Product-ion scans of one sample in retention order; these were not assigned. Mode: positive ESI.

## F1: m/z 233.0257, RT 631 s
minor (up to 10%): m/z 190.931
moderate (10 to 50%): m/z 87.977 147.014
major (over 50%): m/z 104.008

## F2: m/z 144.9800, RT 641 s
minor (up to 10%): m/z 144.982
moderate (10 to 50%): m/z 62.930 103.956
major (over 50%): m/z 121.966

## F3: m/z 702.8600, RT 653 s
minor (up to 10%): m/z 57.912 60.989 91.914 247.121
moderate (10 to 50%): m/z 90.977
major (over 50%): m/z 158.965 226.952

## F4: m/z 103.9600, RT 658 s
minor (up to 10%): m/z 60.082 61.040 71.006 72.064
major (over 50%): m/z 62.929

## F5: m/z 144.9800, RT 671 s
minor (up to 10%): m/z 144.982
moderate (10 to 50%): m/z 62.930 103.956
major (over 50%): m/z 121.966

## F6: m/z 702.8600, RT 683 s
minor (up to 10%): m/z 84.894 91.913 188.915 349.386 362.928 418.981 422.336 638.039
major (over 50%): m/z 90.977 158.964 226.952

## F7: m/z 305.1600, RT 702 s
minor (up to 10%): m/z 90.977 212.237
moderate (10 to 50%): m/z 87.977 91.054 167.994 170.030 195.971
major (over 50%): m/z 305.157

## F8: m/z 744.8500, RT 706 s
minor (up to 10%): m/z 90.977 158.965 226.951 404.914
moderate (10 to 50%): m/z 336.928
major (over 50%): m/z 64.978 200.952

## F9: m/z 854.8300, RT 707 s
minor (up to 10%): m/z 91.911 101.120 314.702 336.928 446.905
moderate (10 to 50%): m/z 64.978 90.977 158.965 226.951 242.940 310.927 378.916
major (over 50%): m/z 174.953 200.952

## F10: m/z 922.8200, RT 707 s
minor (up to 10%): m/z 212.228 350.092 469.031 552.854 687.302
moderate (10 to 50%): m/z 64.978 90.977 158.965 226.952 242.942 310.927 378.917
major (over 50%): m/z 174.953 200.952

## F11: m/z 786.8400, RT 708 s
minor (up to 10%): m/z 190.173 363.657 486.738
moderate (10 to 50%): m/z 64.978 90.977 158.965 226.952 242.941 310.926 378.916
major (over 50%): m/z 174.953 200.953

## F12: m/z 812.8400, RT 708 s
minor (up to 10%): m/z 90.977 158.965 226.952 404.913
moderate (10 to 50%): m/z 64.978 336.927
major (over 50%): m/z 200.952

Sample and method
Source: Rattus norvegicus
MS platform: Q Exactive
Preparation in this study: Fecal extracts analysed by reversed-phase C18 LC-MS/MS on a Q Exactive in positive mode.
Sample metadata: treatment: prebiotic diet; material: feces; setting: normal light-dark cycle
Title: ONR Primary - Rat - fecal
Accession: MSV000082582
